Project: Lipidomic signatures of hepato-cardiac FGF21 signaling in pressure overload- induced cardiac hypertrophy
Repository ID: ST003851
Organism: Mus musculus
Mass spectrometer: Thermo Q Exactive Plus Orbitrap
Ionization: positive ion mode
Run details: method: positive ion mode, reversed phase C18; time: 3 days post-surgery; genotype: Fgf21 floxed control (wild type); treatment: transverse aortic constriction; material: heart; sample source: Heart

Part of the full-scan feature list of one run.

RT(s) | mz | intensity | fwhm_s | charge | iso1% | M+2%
470 | 388.2111 | 7.6e4 | 33 | - | - | -
470 | 290.1955 | 6.3e4 | 32 | - | - | -
470 | 226.1586 | 6.2e4 | 33 | - | - | -
471 | 194.1174 | 5.7e5 | 31 | - | - | -
471 | 800.5188 | 2.7e5 | 7 | 1 | 75 | -
471 | 637.5188 | 1.8e5 | 7 | 1 | 40 | -
471 | 327.0075 | 9.2e4 | 71 | - | - | -
472 | 502.3156 | 1.9e5 | 30 | 1 | 28 | -
472 | 344.2271 | 1.9e5 | 113 | - | - | -
472 | 195.1225 | 1.5e5 | 54 | - | - | -
472 | 330.2269 | 8.1e4 | 50 | - | - | -
472 | 684.5557 | 6.3e4 | 16 | - | - | -
473 | 184.1806 | 2.5e5 | 70 | - | - | -
473 | 601.5189 | 1.5e5 | 12 | 1 | 40 | -
473 | 570.4573 | 9.0e4 | 58 | - | - | -
473 | 422.2743 | 7.5e4 | 32 | - | - | -
473 | 830.5473 | 7.0e4 | 22 | - | - | -
473 | 476.3214 | 6.8e4 | 38 | - | - | -
473 | 546.3998 | 6.4e4 | 29 | - | - | -
474 | 230.2474 | 1.1e5 | 57 | - | - | -
474 | 855.6425 | 1.1e5 | 14 | 1 | 54 | -
474 | 401.0435 | 1.1e5 | 9 | - | - | -
474 | 432.2951 | 1.0e5 | 55 | - | - | -
474 | 807.6348 | 8.0e4 | 6 | - | - | -
474 | 334.1853 | 6.7e4 | 53 | - | - | -
474 | 237.1482 | 6.6e4 | 28 | - | - | -
474 | 799.5332 | 6.1e4 | 13 | - | - | -
476 | 861.6469 | 1.1e6 | 12 | 1 | 58 | 17
476 | 534.3892 | 5.0e5 | 9 | 3 | 70 | -
476 | 801.0793 | 3.8e5 | 12 | 2 | 110 | -
476 | 401.5450 | 1.1e5 | 9 | - | - | -
476 | 401.2942 | 1.1e5 | 11 | - | - | -
476 | 875.6431 | 9.2e4 | 10 | - | - | -
476 | 756.5312 | 8.8e4 | 9 | - | - | -
476 | 418.2430 | 7.7e4 | 21 | - | - | -
476 | 757.5586 | 6.7e4 | 9 | - | - | -
476 | 388.2323 | 6.7e4 | 27 | - | - | -
476 | 399.3463 | 6.6e4 | 18 | - | - | -
476 | 416.2636 | 6.1e4 | 48 | - | - | -
477 | 875.6630 | 6.0e5 | 10 | 1 | 64 | -
